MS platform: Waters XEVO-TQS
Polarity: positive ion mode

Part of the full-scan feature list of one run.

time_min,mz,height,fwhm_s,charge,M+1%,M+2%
7.73,245.835,5.2e7,61,-,-,-
7.73,246.091,5.1e7,55,-,-,-
7.73,345.254,4.7e7,25,-,-,-
7.73,334.820,4.1e7,33,-,-,-
7.73,475.074,4.0e7,10,-,-,-
7.75,344.550,1.3e8,40,-,-,-
7.75,344.486,1.2e8,40,-,-,-
7.75,345.062,1.2e8,38,-,-,-
7.75,126.372,1.1e8,75,-,-,-
7.75,474.818,5.9e7,32,-,-,-
7.75,474.370,5.6e7,26,-,-,-
7.75,334.756,4.5e7,42,-,-,-
7.75,246.155,4.3e7,46,-,-,-
7.75,394.354,4.2e7,29,-,-,-
7.75,334.884,4.2e7,24,-,-,-
7.77,345.190,7.9e7,37,-,-,-
7.77,81.235,6.1e7,63,-,-,-
7.77,474.434,5.8e7,27,-,-,-
7.79,215.170,1.3e8,59,-,-,-
7.79,214.466,1.3e8,56,-,-,-
7.79,81.747,5.2e7,70,-,-,-
7.79,245.707,5.1e7,59,-,-,-
7.81,255.502,1.3e8,62,-,-,-
7.81,81.427,6.6e7,65,-,-,-
7.82,167.154,8.0e7,78,-,-,-
7.82,245.963,5.3e7,62,-,-,-
7.82,245.579,4.5e7,53,-,-,-
7.82,730.280,4.0e7,6,-,-,-
7.86,167.282,5.8e7,95,-,-,-
7.88,81.043,3.8e7,14,-,-,-
8.03,214.914,1.3e8,65,-,-,-
8.05,255.758,1.3e8,70,-,-,-
8.07,167.346,3.7e7,8,-,-,-
8.17,831.858,3.1e7,8,-,-,-
8.30,612.313,3.1e7,9,-,-,-
8.36,409.397,3.2e7,8,-,-,-
8.41,408.757,2.8e7,9,-,-,-
8.60,126.180,1.3e8,154,-,-,-
8.66,759.467,2.8e7,14,-,-,-
8.87,240.138,2.6e7,10,-,-,-
